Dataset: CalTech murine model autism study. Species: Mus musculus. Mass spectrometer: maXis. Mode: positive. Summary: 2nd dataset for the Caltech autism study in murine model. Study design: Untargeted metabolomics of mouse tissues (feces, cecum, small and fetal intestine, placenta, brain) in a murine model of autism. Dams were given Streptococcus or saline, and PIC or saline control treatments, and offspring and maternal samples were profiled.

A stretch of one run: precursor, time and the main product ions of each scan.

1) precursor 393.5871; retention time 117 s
Low abundance [≤ 5 %]: 119.035 160.814. Less abundant [5–25 %]: 137.066 178.074 186.098 187.143 190.052 205.120 215.029 235.069 243.089 244.124 256.118 330.060 341.129 349.070 352.162 359.138 368.213 380.023. Abundant [> 25 %]: 136.063 348.070.

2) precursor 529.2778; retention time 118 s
Less abundant [5–25 %]: 136.062 155.080 183.150 211.139 258.142 261.021 340.142 361.208 373.186 407.963 409.219 428.031 473.213 484.269 525.538 526.786. Abundant [> 25 %]: 101.068 106.048 129.102 524.532 524.771 526.528.

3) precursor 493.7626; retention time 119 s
Less abundant [5–25 %]: 86.099 129.100 162.022 185.040 226.158 233.056 374.711 375.216 379.200 492.068. Abundant [> 25 %]: 76.023 157.011 179.045 187.143 215.136 277.052 308.087 321.699 363.083 473.010 492.132 493.765.

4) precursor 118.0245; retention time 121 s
Abundant [> 25 %]: 79.021 106.992 109.016 116.004 118.024.

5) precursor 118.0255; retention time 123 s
Abundant [> 25 %]: 87.002 98.973 100.938 101.059 106.031 116.019.

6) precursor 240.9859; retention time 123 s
Less abundant [5–25 %]: 74.998 81.051 86.095 87.102 88.019 102.052 114.095 128.069 135.008 160.046 162.973 163.109 179.086 181.012 185.164 187.000 192.966 201.069 212.140. Abundant [> 25 %]: 180.985 198.992 240.986.

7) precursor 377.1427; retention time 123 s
Less abundant [5–25 %]: 102.055 112.093 131.069 172.086 198.068 213.080 238.128 240.152 244.068 244.091 249.154 263.109 263.134 267.031 289.116 312.953 333.111 365.822 372.063 375.222. Abundant [> 25 %]: 243.090 377.141.

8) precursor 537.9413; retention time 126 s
Abundant [> 25 %]: 86.099 110.072 120.080 129.104 148.060 199.108 209.141 214.153 217.081 223.153 251.151 344.180 442.494 455.898 456.229 489.216 507.487 525.224 528.275 530.237 535.573 535.977.

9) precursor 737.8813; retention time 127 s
Less abundant [5–25 %]: 116.073 180.893 183.114 183.149 185.151 210.124 226.155 241.142 271.992 316.119 372.266 396.193 583.366 624.447 630.685 671.364 691.821 716.954 735.410 735.987. Abundant [> 25 %]: 136.077 737.885.

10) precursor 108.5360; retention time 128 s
Less abundant [5–25 %]: 96.122 106.885. Abundant [> 25 %]: 81.065 86.006 87.007 95.008 96.007 102.952 105.011 107.016.

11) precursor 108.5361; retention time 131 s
Less abundant [5–25 %]: 79.022 85.994 90.945 97.953 100.013. Abundant [> 25 %]: 86.008 87.005 95.010 96.011 104.015 107.016.

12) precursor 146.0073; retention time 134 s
Less abundant [5–25 %]: 104.045 108.001 113.008 122.021 127.096 128.949. Abundant [> 25 %]: 116.005 123.988 125.010 146.007.
